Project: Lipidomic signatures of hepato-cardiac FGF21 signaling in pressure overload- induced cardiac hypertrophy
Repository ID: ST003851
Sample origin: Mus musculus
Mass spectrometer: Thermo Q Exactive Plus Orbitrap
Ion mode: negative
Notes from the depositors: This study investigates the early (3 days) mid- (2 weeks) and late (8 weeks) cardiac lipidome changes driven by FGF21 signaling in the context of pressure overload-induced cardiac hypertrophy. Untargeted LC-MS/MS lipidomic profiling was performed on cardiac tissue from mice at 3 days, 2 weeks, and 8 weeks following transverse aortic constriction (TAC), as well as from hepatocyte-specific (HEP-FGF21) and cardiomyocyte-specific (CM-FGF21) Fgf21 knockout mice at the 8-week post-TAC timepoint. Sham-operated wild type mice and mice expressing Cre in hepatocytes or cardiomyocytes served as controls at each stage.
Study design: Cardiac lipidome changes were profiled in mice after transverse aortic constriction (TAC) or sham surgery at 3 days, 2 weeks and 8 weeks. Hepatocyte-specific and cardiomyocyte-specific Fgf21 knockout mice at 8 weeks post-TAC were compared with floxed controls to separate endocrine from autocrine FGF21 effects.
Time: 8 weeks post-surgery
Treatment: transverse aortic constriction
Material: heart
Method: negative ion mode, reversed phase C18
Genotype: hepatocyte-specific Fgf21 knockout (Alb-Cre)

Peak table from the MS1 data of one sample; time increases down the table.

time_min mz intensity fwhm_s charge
7.72 501.036 6.7e4 57 -
7.72 171.019 6.7e4 53 -
7.72 747.615 6.5e4 6 -
7.72 231.005 6.4e4 37 -
7.72 723.048 5.7e4 6 -
7.73 160.885 2.3e5 66 -
7.73 946.580 1.8e5 16 -
7.73 175.888 1.5e5 13 -
7.73 218.877 1.4e5 37 -
7.73 870.446 1.4e5 6 -
7.73 871.444 1.3e5 10 1
7.73 823.442 1.1e5 4 -
7.73 176.886 1.1e5 62 -
7.73 264.991 7.3e4 34 -
7.73 483.009 7.1e4 64 -
7.73 206.972 6.9e4 12 -
7.75 220.877 2.7e5 62 -
7.75 219.878 2.7e5 55 -
7.75 221.878 2.4e5 8 -
7.75 163.886 2.2e5 57 -
7.75 180.972 1.4e5 15 -
7.75 230.931 1.2e5 31 -
7.75 238.932 1.2e5 8 -
7.75 437.023 1.0e5 47 -
7.75 154.973 1.0e5 9 -
7.75 337.030 9.8e4 39 -
7.75 433.012 9.8e4 5 -
7.75 469.030 9.7e4 41 -
7.75 235.000 7.1e4 25 -
7.77 206.942 3.5e5 44 -
7.77 992.569 3.2e5 18 1
7.77 203.940 2.8e5 49 -
7.77 862.562 9.9e4 13 -
7.77 355.002 7.5e4 10 -
7.77 232.929 7.2e4 36 -
7.77 569.024 6.1e4 14 -
7.78 216.879 2.7e5 7 -
7.78 225.124 8.4e4 22 -
7.78 180.889 7.3e4 23 -
7.78 657.056 6.5e4 17 -
7.78 248.995 5.9e4 11 -
7.78 297.017 5.9e4 15 -
7.79 155.886 3.6e5 57 -
7.79 186.887 3.1e5 59 -
7.79 157.884 2.5e5 33 -
7.79 822.439 1.8e5 9 -
7.79 243.077 1.2e5 14 -
7.79 233.930 1.1e5 53 -
7.79 487.020 9.6e4 21 -
7.79 611.034 8.9e4 51 -
7.79 900.394 8.5e4 8 -
7.79 549.037 7.4e4 16 -
7.79 359.014 7.3e4 14 -
7.79 675.047 7.0e4 43 -
7.79 647.053 6.9e4 33 -
7.79 159.055 6.5e4 72 -
7.79 401.043 5.9e4 26 -
7.81 895.582 3.5e5 16 1
7.81 1027.523 3.3e5 19 1
7.81 200.939 3.0e5 55 -
7.81 224.880 1.8e5 20 -
7.81 870.560 1.6e5 10 -
7.81 197.002 8.4e4 49 -
7.81 511.040 7.5e4 72 -
7.81 321.018 7.4e4 65 -
7.81 206.988 7.0e4 13 -
7.81 665.043 7.0e4 18 -
7.81 219.004 6.7e4 72 -
7.81 395.015 6.6e4 29 -
7.81 174.887 5.8e4 37 -
7.82 236.930 1.7e5 53 -
7.82 906.614 1.4e5 8 -
7.82 234.929 1.3e5 46 -
7.82 415.021 1.1e5 31 -
7.82 177.888 9.6e4 21 -
7.82 715.565 8.8e4 6 -
7.82 283.264 7.0e4 10 -
7.84 356.999 1.0e5 16 -
7.84 497.025 8.7e4 57 -
7.84 235.930 7.9e4 24 -
7.84 455.014 7.8e4 13 -
7.84 185.002 6.0e4 7 -
7.84 274.996 5.8e4 18 -
7.85 1026.523 2.4e5 18 -
7.85 869.568 2.3e5 12 -
7.85 323.014 1.2e5 33 -
7.85 174.076 1.1e5 15 -
7.85 333.018 1.1e5 12 -
7.85 265.011 1.1e5 18 -
7.85 818.543 1.1e5 14 -
7.85 451.039 1.1e5 14 -
7.85 305.023 1.1e5 19 -
7.85 465.018 1.0e5 18 -
7.85 369.036 9.4e4 22 -
7.85 397.031 9.4e4 16 -
7.85 423.008 9.3e4 9 -
7.85 595.023 8.5e4 4 -
7.85 347.014 8.3e4 9 -
7.85 235.108 8.3e4 45 -
7.85 483.045 7.9e4 22 -
